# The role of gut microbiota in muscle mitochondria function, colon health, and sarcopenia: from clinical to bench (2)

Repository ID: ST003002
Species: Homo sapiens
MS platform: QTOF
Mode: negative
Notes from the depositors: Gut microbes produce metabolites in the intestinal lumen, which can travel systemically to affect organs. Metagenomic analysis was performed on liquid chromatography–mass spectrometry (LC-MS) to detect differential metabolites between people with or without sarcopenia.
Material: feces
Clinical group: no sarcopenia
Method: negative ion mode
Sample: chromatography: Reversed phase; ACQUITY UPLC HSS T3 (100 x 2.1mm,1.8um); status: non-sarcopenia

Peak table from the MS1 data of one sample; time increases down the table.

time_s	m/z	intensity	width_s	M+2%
470	171.103	3.6e2	4	-
470	102.924	3.0e2	11	-
471	497.292	7.9e2	14	-
471	565.282	4.6e2	12	-
471	426.249	3.5e2	2	-
471	509.254	2.7e2	4	-
472	452.264	7.4e2	3	-
472	511.271	4.1e2	5	-
472	193.815	2.9e2	4	-
472	137.892	2.7e2	3	-
472	119.947	4.0e2	27	-
473	425.245	9.8e2	4	-
473	507.240	4.8e2	8	-
473	176.836	3.8e2	12	-
473	417.263	5.7e2	2	-
473	498.296	2.8e2	5	-
474	611.369	6.4e2	3	-
474	230.184	6.1e2	31	-
474	364.938	4.0e2	35	-
474	433.260	2.9e2	2	-
474	638.388	1.2e3	3	-
474	635.414	1.0e3	3	-
474	634.888	3.6e2	21	-
474	770.861	3.1e2	9	-
475	618.223	1.4e3	3	-
475	315.253	5.9e2	2	-
475	281.248	4.1e2	25	-
475	182.930	3.6e2	3	-
475	504.332	3.4e2	2	-
475	260.946	2.5e2	3	-
475	493.140	5.1e2	2	-
475	194.955	4.1e2	3	-
476	408.250	4.9e2	2	-
477	473.215	3.1e2	2	-
477	551.302	4.4e2	17	-
477	456.248	4.1e2	12	-
477	270.974	3.2e2	12	-
478	194.928	3.6e2	26	-
479	241.216	1.1e3	6	-
479	101.002	4.1e2	36	-
479	496.219	3.9e2	5	-
479	538.188	1.2e3	5	-
479	877.529	8.3e2	3	-
479	520.263	3.6e2	2	-
479	536.230	3.5e2	4	-
479	176.837	2.9e2	2	-
480	523.238	1.3e3	7	-
480	578.143	6.2e2	2	-
480	464.150	4.3e2	2	-
480	218.082	8.0e2	3	-
481	199.902	4.7e2	26	-
481	463.305	3.7e2	3	-
481	391.284	3.6e2	5	-
481	567.295	2.5e2	4	-
481	78.959	2.9e2	2	-
482	500.911	2.4e2	3	-
482	395.242	3.9e2	4	-
483	538.372	4.6e2	2	-
483	475.377	7.9e2	3	-
483	172.884	6.2e2	32	-
483	197.962	3.9e2	15	-
483	191.858	3.8e2	48	-
484	216.880	1.4e3	33	-
484	263.165	8.8e2	3	-
484	299.142	6.3e2	2	-
484	951.762	6.0e2	2	-
484	523.176	4.8e2	3	-
484	145.865	4.7e2	45	-
484	189.861	4.6e2	4	-
484	260.946	3.1e2	3	-
484	393.227	2.9e2	9	-
484	98.956	4.1e2	6	-
484	182.930	3.9e2	4	-
486	867.667	5.3e2	2	-
486	495.367	6.0e2	3	-
486	471.323	4.5e2	3	-
487	783.574	7.3e2	2	-
487	473.287	5.8e2	2	-
487	407.327	3.4e2	2	-
488	499.307	8.4e2	9	-
488	500.913	3.1e2	4	-
488	536.229	7.1e2	3	-
488	899.511	5.6e2	3	-
488	351.230	4.5e2	2	-
488	558.210	3.5e2	3	-
489	520.263	5.3e2	3	-
489	389.196	4.0e2	4	-
489	501.256	3.8e2	3	-
489	509.255	2.7e2	6	-
489	475.142	9.2e2	3	-
489	557.126	5.1e2	3	-
489	460.193	4.8e2	2	-
489	249.149	4.7e2	2	-
490	496.219	7.0e2	5	-
490	955.968	5.1e2	330	-
490	183.175	4.6e2	30	-
490	160.935	3.6e2	10	-
490	500.081	3.2e2	3	-
490	511.354	1.3e3	3	-
490	284.931	3.4e2	6	-
490	102.924	3.0e2	13	-
491	529.212	8.0e2	2	-
491	199.902	4.6e2	4	-
491	394.180	3.7e2	2	-
491	178.834	2.8e2	4	-
491	592.207	4.6e2	2	-
491	119.947	3.4e2	5	-
492	145.864	3.3e2	3	-
493	197.906	1.2e3	41	-
493	592.158	9.9e2	2	-
493	309.206	9.1e2	3	-
493	199.170	4.5e2	10	-
493	198.907	4.4e2	4	-
493	270.974	4.3e2	4	-
493	281.247	3.7e2	6	-
493	60.988	3.5e2	3	-
493	514.142	1.1e3	3	-
493	225.926	1.1e3	9	-
493	446.139	6.8e2	3	-
493	244.199	3.6e2	7	-
493	259.815	2.9e2	5	-
494	241.180	7.3e2	29	-
494	313.238	5.4e2	3	-
494	257.211	3.6e2	8	-
494	173.012	2.6e2	3	-
495	197.962	4.1e2	5	-
495	473.287	7.8e2	2	-
495	394.224	4.2e2	3	-
496	531.201	5.4e2	4	-
496	511.234	4.9e2	2	-
496	487.272	3.1e2	3	-
496	554.122	1.0e3	5	40
496	516.147	5.2e2	7	-
496	345.206	4.8e2	2	-
496	565.281	4.3e2	6	-
496	143.868	4.1e2	8	-
496	551.302	3.8e2	12	-
496	555.222	3.5e2	3	-
496	650.865	3.4e2	26	-
497	552.125	1.2e3	5	-
497	518.146	4.1e2	3	-
497	539.245	3.2e2	3	-
497	573.194	9.3e2	4	48
497	218.876	9.3e2	4	-
497	493.292	5.9e2	16	-
497	821.530	5.4e2	3	-
497	538.326	3.0e2	3	-
497	786.838	2.8e2	3	-
498	216.853	4.7e2	5	-
498	890.542	4.2e2	3	-
498	505.276	2.9e2	3	-
498	515.303	1.2e3	6	-
498	422.266	8.7e2	3	-
498	434.266	8.5e2	3	-
498	649.303	7.4e2	4	-
498	279.233	5.2e2	2	-
498	393.228	5.1e2	10	-
499	576.197	4.2e2	2	-
499	850.609	5.9e2	2	-
499	395.242	4.9e2	10	-
499	101.925	3.4e2	10	-
499	138.890	3.1e2	3	-
500	913.618	5.5e2	2	-
500	895.660	9.1e2	2	-
500	534.266	7.8e2	4	-
500	597.177	3.1e2	3	-
501	477.157	1.3e3	4	-
501	435.329	1.2e3	4	-
501	534.302	7.5e2	4	-
501	494.293	5.9e2	5	-
501	475.314	5.8e2	3	-
501	535.264	5.5e2	3	-
501	495.300	3.7e2	3	-
501	171.139	5.3e2	7	-
501	498.324	5.1e2	3	-
501	503.261	2.6e2	2	-
502	910.612	4.5e2	3	-
502	616.289	3.2e2	3	-
503	636.258	1.1e3	4	-
503	518.337	3.9e2	2	-
503	650.864	3.7e2	5	-
503	500.912	3.4e2	5	-
503	117.020	3.0e2	4	-
504	504.308	1.0e3	4	-
504	495.367	3.8e2	2	-
504	183.175	4.0e2	7	-
505	243.790	4.2e2	7	-
505	186.158	3.3e2	4	-
506	222.952	9.0e2	18	-
506	219.845	6.4e2	16	-
506	170.887	5.7e2	18	-
506	136.867	3.0e2	3	-
506	195.933	4.5e2	16	-
506	509.255	2.8e2	6	-
507	172.883	3.4e2	14	-
507	216.880	8.7e2	17	-
507	255.821	5.6e2	15	-
508	218.876	5.9e2	30	-
508	257.819	5.2e2	17	-
508	255.232	4.2e2	3	-
